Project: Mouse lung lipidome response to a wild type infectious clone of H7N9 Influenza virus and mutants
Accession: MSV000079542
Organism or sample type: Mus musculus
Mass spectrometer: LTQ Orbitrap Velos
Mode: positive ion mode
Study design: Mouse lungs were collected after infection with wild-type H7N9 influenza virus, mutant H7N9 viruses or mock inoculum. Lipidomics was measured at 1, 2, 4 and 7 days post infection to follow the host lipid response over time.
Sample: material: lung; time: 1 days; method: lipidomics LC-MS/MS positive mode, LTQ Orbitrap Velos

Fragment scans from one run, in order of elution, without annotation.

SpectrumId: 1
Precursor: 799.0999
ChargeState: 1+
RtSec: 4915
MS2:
739.518, 999
781.780, 811
780.749, 694
740.704, 455
605.190, 198
738.098, 180
411.028, 166
429.225, 155
184.006, 149
755.577, 149
547.503, 143
617.144, 129
766.699, 117
741.714, 116
753.764, 115
525.482, 115
765.592, 107
763.819, 105
295.113, 104
710.553, 103
724.540, 101
311.192, 100

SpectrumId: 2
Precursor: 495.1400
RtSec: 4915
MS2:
259.064, 999
439.201, 258
383.139, 74

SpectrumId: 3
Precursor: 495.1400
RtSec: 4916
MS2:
259.008, 999
439.237, 388
477.360, 132
476.437, 73
435.265, 49
449.381, 38
450.407, 33

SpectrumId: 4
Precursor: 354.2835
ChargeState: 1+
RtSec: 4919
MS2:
103.055, 999
175.039, 704
337.203, 293
336.374, 68

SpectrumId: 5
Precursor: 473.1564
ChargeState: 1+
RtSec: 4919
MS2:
195.035, 999
237.082, 314
103.075, 210
417.215, 159
116.967, 155
255.119, 115
267.119, 87
361.156, 84
100.112, 65
209.077, 54
296.940, 50
123.042, 48
341.154, 43
181.083, 41
325.162, 40
137.058, 39
207.099, 39
313.162, 39
197.077, 36
104.078, 35
195.098, 33

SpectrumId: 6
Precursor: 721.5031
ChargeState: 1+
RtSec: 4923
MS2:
184.072, 999
100.112, 103
400.017, 53
636.063, 50
211.094, 49
172.029, 49
198.996, 49
294.269, 48
693.714, 47
612.234, 47
243.722, 46

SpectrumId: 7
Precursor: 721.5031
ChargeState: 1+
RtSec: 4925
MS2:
703.708, 999
661.420, 996
702.971, 406
704.748, 364
591.459, 342
647.507, 301
685.621, 291
184.124, 281
633.477, 272
663.451, 227
485.210, 196
623.606, 189
475.370, 186
487.300, 176
533.388, 168
578.868, 161
453.378, 159
676.648, 156
325.212, 156
559.460, 153
643.414, 145
665.744, 144

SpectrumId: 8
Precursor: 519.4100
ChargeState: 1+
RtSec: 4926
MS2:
501.460, 999
459.332, 355
502.322, 184
461.485, 176
483.470, 130
445.326, 129
503.230, 121
420.466, 96
253.200, 92
457.399, 92
474.445, 92
371.339, 91
477.289, 89
500.542, 88
283.249, 84
387.215, 84
195.015, 82
327.261, 81
255.125, 67
431.344, 67
357.253, 66
427.351, 65

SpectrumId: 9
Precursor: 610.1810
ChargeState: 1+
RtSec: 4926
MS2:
355.068, 999
285.008, 326
221.083, 265
299.060, 189
149.044, 160
281.050, 145
239.094, 127
400.983, 110
283.262, 102
415.035, 87
418.993, 69
266.998, 46
344.974, 46
167.054, 36

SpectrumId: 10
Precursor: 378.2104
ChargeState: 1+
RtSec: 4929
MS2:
360.267, 999
361.207, 610
319.234, 226
359.314, 207
318.246, 194
320.158, 138
343.262, 134
99.062, 128
97.085, 121
113.092, 106
333.351, 95
315.239, 91
336.224, 90
137.158, 77
115.029, 73
111.112, 70
141.061, 67
321.020, 62
248.134, 62
327.266, 60
275.096, 57
261.245, 55

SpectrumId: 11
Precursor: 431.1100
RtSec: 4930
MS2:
320.886, 999
318.877, 629
237.032, 493
413.348, 233
343.050, 154
208.858, 102
371.164, 82
210.985, 65
414.218, 63
311.327, 52
321.897, 46
373.123, 38
307.179, 32
341.082, 31

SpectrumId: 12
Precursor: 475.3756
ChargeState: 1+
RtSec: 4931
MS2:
419.285, 999
457.383, 547
289.256, 195
303.237, 160
317.130, 158
363.242, 136
239.089, 128
155.162, 115
141.086, 113
387.318, 110
415.391, 107
307.218, 102
458.383, 102
169.112, 102
417.291, 95
238.201, 90
149.004, 82
237.136, 81
418.428, 77
321.249, 65
113.123, 63
429.810, 58

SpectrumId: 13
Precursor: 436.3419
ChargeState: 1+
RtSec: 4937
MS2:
391.252, 999
100.101, 273
418.377, 178
419.318, 50
376.254, 45
417.445, 42
378.256, 35
324.273, 32

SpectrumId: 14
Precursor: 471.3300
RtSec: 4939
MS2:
453.362, 999
454.313, 467
271.296, 400
270.299, 367
413.350, 359
411.178, 252
383.298, 237
330.279, 204
331.283, 196
436.377, 192
426.378, 155
397.302, 153
283.276, 152
281.206, 145
435.276, 143
209.077, 135
408.478, 134
359.166, 129
325.280, 122
279.194, 99
341.205, 92
237.293, 90

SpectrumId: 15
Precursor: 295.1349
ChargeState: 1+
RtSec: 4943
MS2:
237.100, 999
277.221, 805
207.048, 261
235.060, 194
259.302, 120
249.286, 85
122.989, 85
278.197, 83
253.212, 65
267.273, 60
238.173, 60
149.073, 60
136.992, 48
221.143, 45
239.268, 45
165.216, 44
263.292, 42
179.181, 39
211.229, 38
236.245, 38
153.200, 36
209.141, 36

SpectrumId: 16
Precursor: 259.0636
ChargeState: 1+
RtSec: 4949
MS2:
241.060, 999
217.165, 853
201.097, 318
242.064, 298
227.214, 291
231.245, 262
199.094, 257
156.936, 188
224.129, 125
203.208, 125
216.157, 122
215.239, 117
198.225, 88
135.074, 86
161.078, 76
189.145, 65
145.112, 64
225.107, 60
173.080, 60
140.991, 55
197.193, 51
71.066, 45

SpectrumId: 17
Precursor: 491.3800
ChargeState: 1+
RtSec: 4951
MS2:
473.374, 999
431.251, 315
474.315, 137
446.374, 124
403.299, 116
450.054, 106
435.276, 98
392.274, 98
455.147, 89
417.318, 88
433.356, 85
482.734, 73
333.241, 68
445.325, 67
255.141, 65
192.938, 60
472.732, 58
449.393, 55
447.276, 51
361.300, 48
391.223, 45
463.436, 38

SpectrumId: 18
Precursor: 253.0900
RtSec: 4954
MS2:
168.983, 999
108.926, 438
211.030, 259
132.962, 147
126.937, 126
100.112, 60
195.035, 51
150.973, 49
116.967, 49
235.166, 40
179.067, 35
109.101, 31

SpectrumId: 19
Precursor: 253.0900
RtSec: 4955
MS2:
210.911, 999
235.080, 637
195.036, 240
192.957, 155
217.119, 140
207.179, 77
197.130, 66
59.039, 56
169.021, 52
122.996, 49
179.098, 38
225.136, 34
236.217, 33
211.905, 32
177.075, 31
137.123, 30

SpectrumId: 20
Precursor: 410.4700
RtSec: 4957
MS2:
392.420, 999
216.961, 559
393.294, 482
350.351, 304
100.068, 175
365.259, 133
369.182, 110
374.379, 101
311.277, 95
352.136, 84
336.249, 76
375.407, 73
322.224, 64
323.193, 57
278.076, 50
353.038, 50
205.136, 48
351.173, 46
367.302, 43
297.156, 43
368.239, 40
123.080, 38

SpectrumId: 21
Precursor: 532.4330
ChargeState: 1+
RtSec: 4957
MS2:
100.112, 999
472.875, 192
490.886, 134
133.085, 93
277.217, 84
286.912, 81
473.873, 60
320.917, 55
233.187, 51
297.059, 51
123.116, 50
448.806, 45
345.933, 44
302.912, 43
123.079, 43
247.894, 41
450.343, 40
147.094, 40
205.133, 35
232.063, 35
242.154, 34
123.939, 34

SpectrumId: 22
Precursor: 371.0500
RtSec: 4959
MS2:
328.963, 999
355.062, 948
259.127, 888
353.202, 460
194.990, 304
128.972, 283
241.077, 247
146.971, 197
283.000, 184
311.106, 146
354.286, 131
294.978, 116
268.252, 108
255.171, 96
313.119, 85
325.280, 63
310.294, 51
335.148, 47
297.205, 41
209.112, 41
111.079, 40
227.127, 35

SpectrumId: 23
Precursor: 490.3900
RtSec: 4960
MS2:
472.298, 999
473.368, 887
391.299, 869
445.074, 661
430.309, 262
427.155, 218
432.247, 171
471.426, 161
454.302, 158
455.195, 153
446.180, 150
403.304, 128
450.034, 128
433.325, 119
481.512, 117
416.164, 101
431.346, 96
405.062, 89
139.164, 86
415.306, 83
413.210, 77
482.764, 76

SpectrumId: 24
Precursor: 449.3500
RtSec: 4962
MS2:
449.355, 999
149.022, 92
123.116, 88
109.101, 85
150.026, 79
95.085, 62
431.318, 59
431.338, 53
97.101, 49
100.112, 42
101.114, 34
381.687, 31
113.058, 31
313.919, 30
136.830, 28
285.992, 27

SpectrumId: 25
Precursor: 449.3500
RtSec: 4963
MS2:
290.179, 999
141.046, 863
291.206, 855
431.345, 745
142.077, 696
289.261, 526
309.171, 404
389.246, 376
308.173, 290
85.084, 288
99.086, 255
143.097, 155
432.248, 143
100.079, 134
413.402, 126
391.328, 117
433.198, 115
307.220, 85
149.961, 75
148.978, 71
403.298, 68
421.406, 63

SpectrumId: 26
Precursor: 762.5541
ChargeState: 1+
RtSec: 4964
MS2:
100.112, 999
184.072, 654
551.325, 148
607.388, 103
495.263, 94

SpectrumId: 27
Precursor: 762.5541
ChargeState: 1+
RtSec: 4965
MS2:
663.489, 999
183.970, 130
607.456, 78
744.728, 57
745.759, 33

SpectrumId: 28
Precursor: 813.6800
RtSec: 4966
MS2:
184.005, 999
795.791, 494
628.659, 245
753.587, 102
754.815, 80
794.936, 76
755.722, 56
673.721, 54
728.724, 50
630.807, 48
725.836, 43
796.658, 40
651.537, 35
627.837, 35
184.858, 31
674.664, 30

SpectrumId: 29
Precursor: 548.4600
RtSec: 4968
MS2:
100.112, 999
101.115, 97
306.140, 52
234.046, 49
351.975, 43
322.007, 41
367.910, 40
164.178, 39
256.261, 35

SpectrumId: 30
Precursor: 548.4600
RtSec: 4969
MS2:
530.398, 999
531.382, 583
449.334, 303
488.425, 295
448.379, 226
305.182, 165
418.265, 152
490.363, 147
513.281, 142
491.153, 140
489.547, 131
306.062, 111
475.467, 111
460.676, 94
503.432, 73
404.354, 72
485.416, 67
463.267, 61
431.377, 57
512.320, 55
504.451, 54
474.532, 53

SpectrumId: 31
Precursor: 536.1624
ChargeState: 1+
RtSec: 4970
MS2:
299.060, 999
281.050, 737
149.044, 557
415.035, 425
344.975, 208
359.027, 153
167.055, 125
476.868, 120
221.083, 118
417.855, 118
223.062, 98
341.016, 93
239.093, 55
100.112, 54
326.964, 46
225.042, 42

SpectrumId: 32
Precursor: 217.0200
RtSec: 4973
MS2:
199.094, 999
157.081, 951
175.927, 802
173.009, 711
155.041, 521
158.017, 331
175.096, 278
189.171, 239
161.121, 111
111.096, 109
147.049, 79
200.089, 76
173.899, 73
189.888, 72
135.132, 71
171.133, 63
114.126, 55
156.051, 52
183.200, 52
121.058, 42
159.142, 42
185.158, 41

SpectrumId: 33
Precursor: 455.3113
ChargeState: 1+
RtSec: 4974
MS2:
437.320, 999
438.384, 454
395.291, 405
329.294, 330
397.148, 292
381.255, 290
315.261, 289
325.254, 237
209.158, 202
323.292, 144
295.213, 139
419.363, 138
447.034, 138
282.953, 132
341.276, 121
339.271, 120
237.124, 117
399.220, 115
281.127, 114
409.384, 114
413.457, 112
410.314, 109

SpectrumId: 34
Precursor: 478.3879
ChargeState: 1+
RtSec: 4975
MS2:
433.289, 999
460.399, 197
461.231, 143
418.295, 45

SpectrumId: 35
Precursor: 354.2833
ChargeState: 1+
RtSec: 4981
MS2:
103.046, 999
175.060, 732
337.230, 300

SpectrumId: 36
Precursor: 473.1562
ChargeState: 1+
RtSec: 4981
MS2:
195.035, 999
237.082, 339
103.075, 187
116.967, 177
417.216, 114
361.152, 97
267.118, 89
255.119, 73
123.041, 69
296.940, 63
209.077, 60
325.162, 59
281.135, 50
313.157, 45
197.077, 42
100.112, 39
341.153, 39
193.083, 35
441.209, 33
137.056, 31

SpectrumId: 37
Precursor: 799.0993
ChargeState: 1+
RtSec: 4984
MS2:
781.818, 999
739.744, 688
780.838, 505
740.743, 305
755.736, 193
184.088, 156
605.252, 155
741.716, 150
657.750, 142
782.710, 134
427.195, 128
738.866, 124
725.603, 109
337.315, 96
763.967, 96
735.807, 92
762.939, 91
710.929, 90
711.701, 84
429.194, 81
658.737, 79
669.414, 79

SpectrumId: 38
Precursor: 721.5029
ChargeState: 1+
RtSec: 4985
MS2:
184.072, 999
185.076, 163
100.112, 118
661.409, 74
123.041, 63
619.794, 62
607.870, 60
195.026, 60
293.130, 58
706.004, 57
245.857, 51
114.134, 49

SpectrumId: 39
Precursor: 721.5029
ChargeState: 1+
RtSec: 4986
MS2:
703.663, 999
661.482, 837
663.531, 382
704.737, 279
591.437, 274
647.581, 249
547.605, 247
702.954, 235
665.454, 218
685.869, 218
623.660, 210
533.468, 185
461.384, 152
575.487, 152
485.139, 151
676.759, 144
184.120, 135
403.120, 131
633.504, 126
335.222, 125
578.686, 120
675.715, 116

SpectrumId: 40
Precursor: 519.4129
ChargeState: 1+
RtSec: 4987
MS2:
501.481, 999
459.283, 270
502.312, 221
445.243, 183
461.271, 143
474.390, 115
500.490, 114
387.270, 112
473.470, 109
313.236, 107
483.526, 94
457.550, 93
431.418, 82
420.426, 73
503.202, 71
297.107, 67
255.095, 64
389.388, 63
460.277, 62
253.159, 61
327.263, 61
487.470, 55

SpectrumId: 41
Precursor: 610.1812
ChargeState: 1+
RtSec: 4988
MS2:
355.068, 999
285.008, 329
221.083, 268
299.060, 191
149.044, 169
281.050, 147
239.094, 135
400.983, 119
283.262, 107
415.035, 87
418.993, 68
344.974, 46
266.998, 42
100.112, 31
167.055, 30

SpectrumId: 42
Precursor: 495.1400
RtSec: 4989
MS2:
259.064, 999
439.202, 251
383.139, 70

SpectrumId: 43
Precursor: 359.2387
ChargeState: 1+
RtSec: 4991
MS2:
341.327, 999
271.214, 354
342.306, 311
299.184, 309
317.291, 251
237.137, 175
281.255, 122
314.253, 121
323.310, 113
313.316, 113
123.159, 97
301.190, 93
295.357, 80
219.223, 79
205.073, 77
211.143, 75
285.234, 73
235.230, 70
296.215, 67
300.009, 66
324.324, 65
191.219, 62

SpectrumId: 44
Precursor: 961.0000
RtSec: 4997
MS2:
943.923, 999
942.894, 336
902.990, 222
900.904, 161
925.843, 134
925.137, 88
756.635, 75
717.104, 66
730.652, 61
913.179, 52
886.699, 51
752.596, 49
814.879, 47
669.654, 46
628.595, 42
661.681, 41
510.401, 40
503.400, 33
899.535, 32
767.210, 32
327.740, 31

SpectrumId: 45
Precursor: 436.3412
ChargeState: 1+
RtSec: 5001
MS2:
391.250, 999
100.058, 264
418.308, 172
419.213, 62
324.901, 37
376.347, 34
378.348, 32
417.441, 31

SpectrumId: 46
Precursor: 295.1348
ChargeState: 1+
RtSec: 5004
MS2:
237.095, 999
277.234, 908
207.032, 246
235.162, 154
278.278, 106
259.268, 101
149.184, 94
238.185, 80
123.160, 76
249.306, 74
137.134, 67
253.256, 59
181.139, 53
221.126, 47
239.282, 45
179.143, 42
195.159, 41
177.145, 38
157.117, 37
139.136, 35
267.286, 34
155.147, 33

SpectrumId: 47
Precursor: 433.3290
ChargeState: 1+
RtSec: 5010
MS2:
275.048, 999
289.054, 925
141.031, 599
320.901, 586
127.036, 578
322.877, 384
293.074, 278
307.117, 232
415.283, 225
149.005, 209
99.027, 164
416.227, 111
318.912, 79
210.974, 62
208.898, 58
345.185, 52
373.225, 49
414.335, 39
397.245, 34
321.932, 30

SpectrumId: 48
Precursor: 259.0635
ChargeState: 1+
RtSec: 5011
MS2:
241.185, 999
217.171, 806
242.165, 442
199.229, 432
174.999, 275
213.242, 192
156.998, 144
203.138, 131
240.175, 131
147.102, 83
169.215, 80
231.134, 79
149.090, 69
202.215, 66
171.223, 59
227.242, 59
183.135, 58
230.198, 58
200.150, 55
121.083, 51
163.204, 44
198.170, 42

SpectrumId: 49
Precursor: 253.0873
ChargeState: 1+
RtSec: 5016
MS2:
168.983, 999
108.926, 707
132.962, 214
211.030, 193
126.937, 145
116.967, 80
100.112, 67
195.035, 61
150.973, 47
109.101, 41
179.067, 40
235.165, 39
195.100, 35
121.101, 34
217.157, 32
149.132, 32
95.085, 32

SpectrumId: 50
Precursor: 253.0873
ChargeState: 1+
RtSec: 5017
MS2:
210.963, 999
235.174, 648
195.051, 209
193.014, 180
217.152, 110
59.087, 81
169.027, 71
197.169, 51
236.089, 47
177.128, 45
123.142, 44
165.144, 33
151.125, 31

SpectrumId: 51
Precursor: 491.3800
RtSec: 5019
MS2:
473.377, 999
431.383, 375
433.338, 200
403.402, 163
455.479, 156
474.300, 130
483.092, 95
450.064, 86
391.322, 83
405.958, 70
392.291, 69
446.368, 67
435.263, 65
449.087, 63
445.326, 61
333.304, 56
417.325, 51
329.178, 43
308.882, 41
482.028, 39
461.455, 35
432.367, 35

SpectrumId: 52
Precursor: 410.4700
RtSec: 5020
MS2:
392.321, 999
216.961, 687
393.290, 506
350.191, 242
374.368, 116
369.171, 93
352.262, 92
375.325, 83
123.131, 77
368.259, 74
365.281, 71
336.195, 68
164.073, 64
311.312, 63
351.309, 59
349.392, 52
323.310, 52
353.272, 51
222.233, 49
322.278, 45
279.205, 41
308.243, 40

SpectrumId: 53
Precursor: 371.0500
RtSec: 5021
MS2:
355.058, 999
328.978, 767
259.184, 661
353.194, 397
241.025, 275
147.036, 248
128.980, 221
194.981, 153
311.183, 148
294.995, 115
352.215, 113
268.292, 113
283.121, 101
354.392, 71
325.296, 54
313.158, 42
111.042, 41
237.106, 39
239.105, 31
253.219, 31

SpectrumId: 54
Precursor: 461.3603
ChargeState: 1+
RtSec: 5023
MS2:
149.023, 999
461.355, 129
255.119, 122
387.171, 88
100.112, 75
181.082, 58
269.135, 54
195.098, 44
123.040, 41
237.144, 37
389.249, 34
329.156, 33

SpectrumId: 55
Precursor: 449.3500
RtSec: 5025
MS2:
291.095, 999
290.141, 980
431.445, 942
141.049, 805
142.062, 620
309.242, 395
289.185, 346
308.195, 315
85.075, 295
389.341, 276
99.064, 213
432.455, 119
391.352, 114
143.124, 113
86.081, 98
430.658, 95
413.356, 85
433.187, 76
403.393, 72
361.337, 71
151.066, 70
307.168, 68

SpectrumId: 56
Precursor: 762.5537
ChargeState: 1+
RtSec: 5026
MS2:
100.112, 999
184.072, 647
551.326, 145
607.387, 105
495.263, 85

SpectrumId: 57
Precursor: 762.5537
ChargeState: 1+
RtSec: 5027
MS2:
663.449, 999
183.997, 126
607.455, 88
744.765, 56
664.225, 51
745.726, 38
577.644, 35

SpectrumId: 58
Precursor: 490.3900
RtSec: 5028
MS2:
472.336, 999
391.313, 757
473.342, 605
445.350, 558
455.297, 226
430.375, 209
454.192, 156
450.179, 136
431.305, 114
482.031, 105
405.293, 86
427.282, 86
300.213, 82
367.301, 76
433.659, 76
444.243, 72
402.315, 68
446.435, 67
409.202, 66
296.150, 64
209.142, 61
371.253, 60

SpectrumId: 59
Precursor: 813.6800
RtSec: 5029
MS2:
184.016, 999
795.793, 451
628.600, 299
753.653, 121
754.890, 85
794.871, 82
756.519, 68
755.748, 66
673.673, 53
631.014, 42
751.931, 33
557.559, 31
796.691, 31

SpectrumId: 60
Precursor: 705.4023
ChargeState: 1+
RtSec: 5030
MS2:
259.063, 999
184.072, 461
579.355, 175
469.323, 156
453.220, 130
181.083, 97
195.098, 69
123.041, 66
185.077, 58
327.935, 51
617.377, 49
474.234, 49
281.136, 48
620.263, 46
317.258, 44
